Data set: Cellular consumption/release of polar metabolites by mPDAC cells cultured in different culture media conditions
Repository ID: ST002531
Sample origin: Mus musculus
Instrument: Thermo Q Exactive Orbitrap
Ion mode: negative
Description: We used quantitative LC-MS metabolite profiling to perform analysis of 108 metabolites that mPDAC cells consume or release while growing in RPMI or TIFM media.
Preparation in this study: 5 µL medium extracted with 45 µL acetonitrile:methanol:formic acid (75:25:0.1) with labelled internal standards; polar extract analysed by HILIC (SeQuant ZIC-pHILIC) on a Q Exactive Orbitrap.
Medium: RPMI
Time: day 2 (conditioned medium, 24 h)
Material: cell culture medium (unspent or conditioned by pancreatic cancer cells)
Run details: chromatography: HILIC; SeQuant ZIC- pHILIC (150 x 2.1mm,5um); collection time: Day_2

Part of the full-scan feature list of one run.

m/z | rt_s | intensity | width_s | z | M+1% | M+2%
325.030 | 623 | 1.6e6 | 13 | 1 | 11 | 8
98.968 | 623 | 7.1e5 | 34 | - | - | -
110.986 | 623 | 3.5e5 | 11 | - | - | -
331.129 | 623 | 2.8e5 | 12 | 1 | 12 | -
151.064 | 624 | 6.6e7 | 8 | 1 | 0 | 1
146.047 | 624 | 2.9e7 | 8 | 1 | 5 | 1
150.060 | 624 | 2.0e6 | 12 | - | - | -
133.053 | 625 | 1.9e6 | 13 | - | - | -
128.036 | 625 | 1.4e6 | 18 | 1 | 6 | -
94.981 | 626 | 1.6e7 | 17 | - | - | -
174.042 | 626 | 1.6e6 | 12 | 1 | 6 | -
325.117 | 626 | 3.6e5 | 8 | - | - | -
173.046 | 626 | 3.3e5 | 14 | - | - | -
320.100 | 626 | 2.8e5 | 9 | - | - | -
303.135 | 626 | 2.6e5 | 8 | - | - | -
194.050 | 627 | 2.8e6 | 11 | - | - | -
151.071 | 628 | 3.4e5 | 12 | - | - | -
180.110 | 630 | 4.8e5 | 12 | - | - | -
76.971 | 630 | 4.0e5 | 17 | - | - | -
151.045 | 630 | 2.6e5 | 9 | - | - | -
94.981 | 631 | 1.6e7 | 6 | - | - | -
152.048 | 631 | 6.6e6 | 11 | - | - | -
95.981 | 631 | 6.9e5 | 73 | - | - | -
167.067 | 631 | 3.0e5 | 13 | - | - | -
136.039 | 633 | 3.4e5 | 7 | - | - | -
136.045 | 636 | 6.0e7 | 7 | 1 | 0 | 1
76.040 | 636 | 5.4e5 | 5 | - | - | -
132.031 | 637 | 2.2e7 | 15 | 1 | 4 | 1
135.041 | 637 | 1.5e6 | 14 | - | - | -
104.000 | 637 | 1.4e6 | 11 | - | - | -
295.079 | 637 | 3.9e5 | 13 | - | - | -
291.065 | 637 | 3.1e5 | 12 | - | - | -
91.051 | 637 | 2.5e5 | 14 | - | - | -
129.020 | 638 | 6.1e5 | 5 | - | - | -
119.018 | 638 | 3.5e5 | 15 | - | - | -
136.049 | 638 | 3.0e5 | 13 | - | - | -
158.027 | 638 | 2.9e5 | 15 | - | - | -
136.039 | 639 | 3.8e5 | 12 | - | - | -
121.034 | 642 | 9.0e6 | 12 | - | - | -
104.000 | 642 | 1.3e6 | 26 | - | - | -
76.040 | 642 | 1.0e6 | 7 | - | - | -
120.030 | 642 | 3.3e5 | 11 | - | - | -
387.989 | 642 | 2.7e5 | 21 | - | - | -
112.041 | 642 | 2.7e5 | 16 | - | - | -
310.011 | 643 | 1.4e6 | 20 | - | - | -
190.019 | 643 | 5.6e5 | 16 | - | - | -
305.998 | 644 | 4.7e5 | 20 | - | - | -
173.039 | 644 | 3.3e5 | 11 | - | - | -
129.020 | 645 | 1.8e6 | 11 | 1 | 5 | -
211.076 | 645 | 2.8e5 | 11 | - | - | -
90.019 | 646 | 7.1e5 | 8 | - | - | -
94.981 | 649 | 1.6e7 | 6 | - | - | -
181.046 | 649 | 1.1e7 | 12 | - | - | -
180.043 | 649 | 3.7e5 | 11 | - | - | -
128.036 | 650 | 5.5e5 | 14 | - | - | -
100.986 | 650 | 4.3e5 | 97 | - | - | -
194.907 | 650 | 3.9e5 | 68 | - | - | -
163.036 | 650 | 2.6e5 | 16 | - | - | -
90.019 | 651 | 7.0e5 | 8 | - | - | -
147.031 | 652 | 8.3e5 | 13 | 1 | 6 | -
117.020 | 652 | 5.4e5 | 11 | 1 | 3 | -
94.981 | 655 | 1.6e7 | 16 | - | - | -
232.926 | 655 | 8.2e5 | 17 | - | - | -
174.956 | 655 | 3.9e5 | 19 | - | - | -
172.959 | 656 | 6.3e6 | 19 | - | - | -
208.936 | 656 | 8.8e5 | 17 | - | - | -
173.959 | 656 | 6.0e5 | 18 | 1 | 12 | -
154.949 | 656 | 4.5e5 | 18 | - | - | -
76.971 | 656 | 4.3e5 | 13 | - | - | -
210.933 | 656 | 3.3e5 | 18 | - | - | -
310.904 | 656 | 2.6e5 | 16 | - | - | -
90.019 | 657 | 2.4e5 | 7 | - | - | -
235.955 | 658 | 6.1e5 | 20 | - | - | -
145.015 | 660 | 3.3e6 | 4 | - | - | -
84.010 | 661 | 2.9e6 | 14 | - | - | -
239.018 | 662 | 6.4e6 | 12 | 1 | 5 | 8
96.978 | 662 | 4.6e5 | 100 | - | - | -
76.971 | 662 | 4.4e5 | 11 | - | - | -
261.000 | 662 | 2.7e5 | 12 | 1 | 8 | 9
94.981 | 663 | 1.6e7 | 12 | - | - | -
247.033 | 663 | 4.3e5 | 12 | - | - | -
120.013 | 664 | 2.5e5 | 8 | - | - | -
318.982 | 666 | 5.3e5 | 8 | 1 | 11 | 6
145.015 | 667 | 1.5e7 | 8 | 1 | 5 | 1
150.032 | 667 | 6.7e6 | 10 | - | - | -
101.025 | 667 | 1.2e6 | 7 | 1 | 3 | -
104.000 | 667 | 1.1e6 | 10 | - | - | -
294.085 | 667 | 3.9e5 | 8 | 1 | 11 | -
105.039 | 667 | 3.7e5 | 10 | - | - | -
323.999 | 667 | 2.7e5 | 8 | - | - | -
98.968 | 668 | 4.7e5 | 13 | - | - | -
254.062 | 668 | 3.5e5 | 13 | - | - | -
252.926 | 669 | 1.2e6 | 5 | - | - | -
330.904 | 669 | 6.8e5 | 5 | - | - | -
348.915 | 669 | 5.4e5 | 5 | - | - | -
336.996 | 669 | 3.7e5 | 5 | - | - | -
234.915 | 669 | 3.3e5 | 5 | - | - | -
312.893 | 669 | 3.1e5 | 5 | - | - | -
96.978 | 669 | 2.8e5 | 10 | - | - | -
76.971 | 669 | 2.8e5 | 10 | - | - | -
254.915 | 670 | 2.1e6 | 5 | - | - | -
314.882 | 670 | 6.6e5 | 5 | - | - | -
334.882 | 672 | 6.7e5 | 27 | - | - | -
352.893 | 672 | 4.3e5 | 6 | 1 | 6 | -
432.860 | 673 | 2.7e5 | 22 | - | - | -
96.970 | 675 | 2.6e7 | 4 | 1 | 0 | 1
84.010 | 675 | 2.8e6 | 6 | - | - | -
78.960 | 675 | 1.4e6 | 6 | - | - | -
96.970 | 678 | 2.9e7 | 12 | 1 | 0 | 1
194.948 | 678 | 1.4e7 | 12 | 1 | 0 | 1
292.926 | 678 | 7.8e6 | 13 | 1 | 0 | 2
176.937 | 678 | 3.0e6 | 12 | - | - | -
390.903 | 678 | 1.5e6 | 13 | 1 | 1 | 4
512.826 | 678 | 5.1e5 | 13 | 1 | 6 | -
488.881 | 678 | 3.9e5 | 11 | - | - | -
610.806 | 678 | 3.8e5 | 12 | 1 | 6 | 8
84.010 | 679 | 2.9e6 | 17 | - | - | -
196.896 | 679 | 3.9e5 | 23 | - | - | -
137.029 | 680 | 7.8e6 | 5 | - | - | -
133.015 | 680 | 2.2e6 | 5 | - | - | -
412.885 | 680 | 2.8e5 | 22 | - | - | -
228.085 | 680 | 2.7e5 | 13 | - | - | -
235.006 | 686 | 9.0e5 | 13 | - | - | -
230.993 | 686 | 2.5e5 | 11 | - | - | -
137.029 | 687 | 2.9e7 | 12 | 1 | 0 | 1
133.015 | 687 | 8.2e6 | 13 | 1 | 4 | 1
119.018 | 687 | 1.0e6 | 12 | - | - | -
136.025 | 687 | 7.5e5 | 12 | - | - | -
128.036 | 689 | 1.4e6 | 52 | 1 | 6 | -
200.988 | 689 | 4.3e5 | 15 | 1 | 8 | 5
115.004 | 690 | 2.9e5 | 12 | - | - | -
179.058 | 691 | 2.0e6 | 14 | 1 | 6 | 1
94.981 | 695 | 5.2e6 | 8 | - | - | -
254.915 | 695 | 2.0e6 | 18 | - | - | -
96.970 | 696 | 6.4e6 | 19 | - | - | -
314.882 | 696 | 7.4e5 | 16 | - | - | -
272.926 | 696 | 3.3e5 | 17 | - | - | -
277.035 | 696 | 3.2e5 | 13 | 1 | 7 | -
332.893 | 696 | 2.7e5 | 14 | 1 | 10 | -
335.160 | 702 | 1.0e6 | 16 | 1 | 13 | 2
84.010 | 704 | 2.5e6 | 23 | - | - | -
104.000 | 704 | 8.7e5 | 75 | - | - | -
174.948 | 705 | 2.4e6 | 34 | - | - | -
253.926 | 705 | 2.8e5 | 31 | 1 | 22 | -
426.893 | 707 | 5.3e5 | 33 | - | - | -
408.882 | 707 | 3.1e5 | 29 | 1 | 22 | -
330.904 | 708 | 1.2e6 | 31 | 1 | 16 | 8
234.915 | 708 | 6.3e5 | 33 | - | - | -
252.926 | 709 | 2.6e6 | 34 | - | - | -
348.915 | 709 | 1.2e6 | 31 | 1 | 15 | -
312.894 | 709 | 5.4e5 | 30 | - | - | -
98.968 | 709 | 3.7e5 | 22 | - | - | -
270.937 | 710 | 5.1e5 | 35 | - | - | -
94.981 | 713 | 6.1e6 | 19 | - | - | -
136.045 | 713 | 3.2e5 | 62 | - | - | -
187.997 | 714 | 4.4e5 | 18 | - | - | -
175.037 | 716 | 3.8e5 | 12 | 1 | 6 | -
94.981 | 719 | 6.4e6 | 5 | - | - | -
440.136 | 728 | 1.6e6 | 16 | 1 | 20 | -
94.981 | 732 | 7.5e6 | 17 | - | - | -
84.010 | 732 | 2.3e6 | 25 | - | - | -
96.970 | 732 | 2.0e6 | 36 | - | - | -
208.936 | 739 | 4.0e5 | 33 | - | - | -
154.949 | 739 | 2.7e5 | 40 | - | - | -
128.036 | 740 | 6.1e5 | 57 | - | - | -
94.981 | 742 | 7.8e6 | 11 | - | - | -
84.010 | 742 | 2.1e6 | 6 | - | - | -
199.971 | 743 | 3.0e6 | 15 | 1 | 3 | 8
631.218 | 747 | 2.6e5 | 13 | - | - | -
84.010 | 751 | 2.1e6 | 13 | - | - | -
173.959 | 753 | 3.6e5 | 39 | 1 | 14 | -
310.904 | 753 | 3.3e5 | 32 | - | - | -
172.959 | 754 | 3.9e6 | 39 | - | - | -
232.927 | 754 | 5.7e5 | 36 | - | - | -
95.981 | 754 | 3.6e5 | 62 | - | - | -
262.955 | 755 | 2.5e5 | 16 | - | - | -
88.989 | 756 | 3.7e5 | 17 | - | - | -
194.907 | 757 | 5.0e5 | 62 | - | - | -
96.961 | 759 | 4.1e6 | 4 | - | - | -
270.927 | 761 | 5.0e6 | 10 | - | - | -
348.905 | 761 | 1.1e6 | 8 | 1 | 16 | 12
271.927 | 761 | 4.8e5 | 10 | 1 | 21 | 8
272.924 | 761 | 4.5e5 | 10 | - | - | -
96.961 | 762 | 7.4e6 | 10 | - | - | -
174.939 | 762 | 1.6e6 | 8 | - | - | -
252.917 | 762 | 9.6e5 | 10 | - | - | -
98.968 | 762 | 3.0e5 | 12 | - | - | -
98.957 | 762 | 2.8e5 | 11 | - | - | -
194.929 | 764 | 4.5e6 | 6 | - | - | -
129.020 | 765 | 5.2e5 | 7 | 1 | 8 | -
196.925 | 765 | 3.8e5 | 6 | - | - | -
111.009 | 765 | 3.7e5 | 6 | - | - | -
216.911 | 765 | 2.7e5 | 10 | - | - | -
173.010 | 766 | 2.2e6 | 11 | 1 | 6 | 1
372.974 | 766 | 1.3e6 | 8 | 1 | 15 | 5
371.977 | 766 | 3.4e5 | 8 | - | - | -
138.972 | 766 | 2.8e5 | 13 | - | - | -
294.996 | 767 | 1.4e6 | 10 | 1 | 5 | 3
301.016 | 767 | 7.4e5 | 10 | 1 | 7 | 4
378.994 | 767 | 6.5e5 | 8 | 1 | 11 | 8
179.031 | 767 | 5.6e5 | 13 | - | - | -
293.999 | 767 | 3.5e5 | 10 | - | - | -
191.021 | 768 | 4.0e7 | 12 | 1 | 7 | 1
197.041 | 768 | 2.1e7 | 12 | 1 | 0 | 1
196.038 | 768 | 8.6e5 | 12 | - | - | -
116.026 | 768 | 4.1e5 | 11 | - | - | -
212.060 | 772 | 2.9e6 | 10 | - | - | -
94.981 | 779 | 1.0e7 | 5 | - | - | -
95.981 | 779 | 4.1e5 | 27 | - | - | -
96.978 | 780 | 2.9e5 | 49 | - | - | -
131.083 | 782 | 4.2e6 | 13 | 1 | 5 | -
305.050 | 782 | 6.3e5 | 19 | - | - | -
136.100 | 782 | 5.5e5 | 13 | - | - | -
95.981 | 784 | 4.6e5 | 16 | - | - | -
76.971 | 785 | 2.8e5 | 26 | - | - | -
94.981 | 786 | 1.1e7 | 18 | - | - | -
104.000 | 786 | 5.8e5 | 8 | - | - | -
76.971 | 789 | 3.0e5 | 12 | - | - | -
104.000 | 791 | 5.5e5 | 6 | - | - | -
100.986 | 791 | 4.7e5 | 13 | - | - | -
94.981 | 798 | 9.7e6 | 5 | 1 | 0 | -
104.000 | 798 | 5.5e5 | 48 | 1 | 3 | -
210.933 | 805 | 2.8e5 | 57 | - | - | -
84.010 | 806 | 1.8e6 | 16 | - | - | -
76.971 | 807 | 3.0e5 | 15 | - | - | -
96.978 | 809 | 2.9e5 | 27 | - | - | -
94.981 | 811 | 1.0e7 | 16 | - | - | -
95.981 | 811 | 4.5e5 | 24 | - | - | -
179.031 | 813 | 3.3e5 | 12 | - | - | -
134.037 | 814 | 3.7e5 | 11 | - | - | -
208.936 | 815 | 6.5e5 | 56 | - | - | -
131.083 | 815 | 3.5e5 | 30 | - | - | -
94.981 | 819 | 1.0e7 | 12 | - | - | -
95.981 | 819 | 4.4e5 | 9 | - | - | -
76.971 | 820 | 2.8e5 | 15 | - | - | -
94.981 | 821 | 9.9e6 | 4 | - | - | -
84.010 | 823 | 1.6e6 | 16 | - | - | -
95.981 | 829 | 4.3e5 | 7 | - | - | -
96.978 | 830 | 2.8e5 | 7 | - | - | -
95.981 | 835 | 4.3e5 | 11 | - | - | -
96.978 | 837 | 3.3e5 | 16 | - | - | -
95.981 | 840 | 5.0e5 | 6 | - | - | -
310.904 | 840 | 4.3e5 | 85 | - | - | -
319.066 | 843 | 3.3e5 | 19 | - | - | -
104.000 | 847 | 5.0e5 | 44 | - | - | -
76.971 | 847 | 3.3e5 | 21 | - | - | -
94.981 | 848 | 1.1e7 | 18 | - | - | -
84.010 | 848 | 1.7e6 | 11 | - | - | -
145.099 | 848 | 1.3e6 | 18 | 1 | 6 | -
235.955 | 848 | 5.6e5 | 97 | - | - | -
95.981 | 851 | 4.6e5 | 10 | - | - | -
94.981 | 858 | 1.2e7 | 5 | - | - | -
84.010 | 858 | 1.5e6 | 12 | - | - | -
95.981 | 858 | 5.2e5 | 11 | - | - | -
76.971 | 860 | 3.2e5 | 13 | - | - | -
94.981 | 861 | 1.1e7 | 6 | - | - | -
84.010 | 866 | 1.6e6 | 10 | - | - | -
95.981 | 866 | 4.5e5 | 7 | - | - | -
94.981 | 867 | 1.2e7 | 11 | 1 | 0 | -
172.959 | 867 | 9.7e6 | 132 | - | - | -
76.971 | 872 | 3.2e5 | 14 | - | - | -
95.981 | 873 | 5.3e5 | 17 | - | - | -
173.106 | 879 | 1.0e7 | 19 | 1 | 6 | -
179.126 | 879 | 2.4e6 | 19 | - | - | -
131.083 | 879 | 7.9e5 | 19 | - | - | -
195.088 | 880 | 3.0e5 | 31 | 1 | 8 | -
84.010 | 884 | 1.6e6 | 15 | - | - | -
95.981 | 890 | 5.6e5 | 13 | - | - | -
94.981 | 891 | 1.3e7 | 15 | - | - | -
104.000 | 891 | 4.3e5 | 8 | - | - | -
76.971 | 891 | 3.5e5 | 13 | - | - | -
84.010 | 892 | 1.4e6 | 18 | - | - | -
95.981 | 895 | 4.6e5 | 10 | - | - | -
94.981 | 896 | 1.2e7 | 7 | - | - | -
76.971 | 898 | 3.3e5 | 16 | - | - | -
100.986 | 901 | 4.9e5 | 13 | - | - | -
104.000 | 901 | 4.4e5 | 51 | - | - | -
94.981 | 902 | 1.2e7 | 8 | - | - | -
84.010 | 903 | 1.4e6 | 13 | - | - | -
96.978 | 908 | 3.7e5 | 63 | - | - | -
95.981 | 914 | 4.9e5 | 8 | - | - | -
194.907 | 919 | 6.9e6 | 55 | - | - | -
272.885 | 919 | 1.2e6 | 57 | - | - | -
273.885 | 919 | 2.5e5 | 62 | - | - | -
116.929 | 920 | 2.7e6 | 57 | - | - | -
95.981 | 920 | 5.0e5 | 7 | - | - | -
100.986 | 920 | 4.9e5 | 5 | - | - | -
192.913 | 920 | 3.3e5 | 53 | - | - | -
117.930 | 920 | 2.6e5 | 57 | 1 | 11 | -
195.907 | 921 | 1.0e6 | 52 | 1 | 8 | 4
196.905 | 924 | 2.8e5 | 53 | - | - | -
94.981 | 930 | 1.2e7 | 22 | - | - | -
95.981 | 930 | 4.9e5 | 8 | - | - | -
76.971 | 930 | 3.0e5 | 6 | - | - | -
95.981 | 942 | 5.0e5 | 10 | - | - | -
76.971 | 944 | 3.1e5 | 19 | - | - | -
95.981 | 945 | 4.8e5 | 12 | - | - | -
100.987 | 947 | 4.5e5 | 9 | - | - | -
94.981 | 954 | 1.1e7 | 5 | - | - | -
94.981 | 956 | 1.1e7 | 16 | - | - | -
84.010 | 961 | 9.5e5 | 9 | - | - | -
76.971 | 964 | 2.6e5 | 5 | - | - | -
116.929 | 967 | 9.8e5 | 11 | - | - | -
100.986 | 968 | 4.9e5 | 12 | - | - | -
95.981 | 972 | 5.1e5 | 6 | - | - | -
76.971 | 972 | 3.1e5 | 15 | - | - | -
94.981 | 976 | 1.2e7 | 15 | 1 | 0 | -
95.981 | 982 | 4.5e5 | 7 | - | - | -
